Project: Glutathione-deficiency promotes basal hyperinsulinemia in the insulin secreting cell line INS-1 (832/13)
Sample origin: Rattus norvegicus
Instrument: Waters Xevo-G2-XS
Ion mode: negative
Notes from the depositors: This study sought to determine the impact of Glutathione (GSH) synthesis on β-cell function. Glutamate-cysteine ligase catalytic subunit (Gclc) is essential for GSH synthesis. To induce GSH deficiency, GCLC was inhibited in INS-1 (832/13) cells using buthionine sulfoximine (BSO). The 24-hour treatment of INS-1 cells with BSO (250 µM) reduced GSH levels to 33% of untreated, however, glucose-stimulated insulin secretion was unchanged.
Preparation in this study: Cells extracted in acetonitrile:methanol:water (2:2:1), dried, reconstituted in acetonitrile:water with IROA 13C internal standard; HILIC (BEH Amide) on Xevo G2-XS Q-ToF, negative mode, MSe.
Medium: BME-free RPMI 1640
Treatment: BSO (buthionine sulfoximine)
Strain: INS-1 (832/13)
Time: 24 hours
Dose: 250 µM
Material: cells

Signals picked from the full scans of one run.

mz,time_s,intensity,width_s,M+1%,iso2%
316.084,448,5.3e4,6,13,6
274.072,448,7.8e3,3,-,-
286.058,448,5.7e3,6,-,-
133.013,449,8.4e3,8,-,-
190.034,449,7.0e3,7,-,-
438.133,449,6.6e3,3,-,-
275.086,449,5.6e4,3,-,-
184.985,449,2.6e4,3,-,-
285.123,449,9.0e3,2,-,-
166.974,450,2.7e4,3,-,-
226.942,450,1.8e4,3,-,-
1005.166,450,1.2e4,3,168,-
304.114,450,7.4e3,3,-,-
148.964,450,2.2e4,3,-,-
244.951,450,1.1e4,3,-,-
156.935,450,8.7e3,3,-,-
145.097,450,8.3e3,7,-,-
205.035,450,7.6e3,8,14,-
210.992,451,1.2e4,3,-,-
292.070,451,6.1e3,3,-,-
154.974,451,3.1e4,3,-,-
786.044,451,1.0e4,3,138,-
214.940,451,9.7e3,4,10,-
232.950,451,7.9e3,3,-,-
338.135,451,6.9e3,3,-,-
1179.580,452,4.5e4,2,121,-
132.029,452,2.4e4,7,-,-
203.103,452,1.3e4,8,-,-
786.053,452,1.1e4,3,125,-
214.943,452,9.0e3,4,11,-
429.126,452,1.6e4,2,18,-
362.117,452,6.8e3,2,-,-
421.146,453,4.8e4,2,18,-
380.678,453,3.2e4,3,36,-
407.129,453,2.5e4,2,-,-
642.320,453,8.5e3,3,32,-
320.656,453,8.5e3,3,39,-
540.050,453,7.2e3,4,25,-
236.904,453,6.9e3,4,-,-
850.071,453,6.7e3,3,131,-
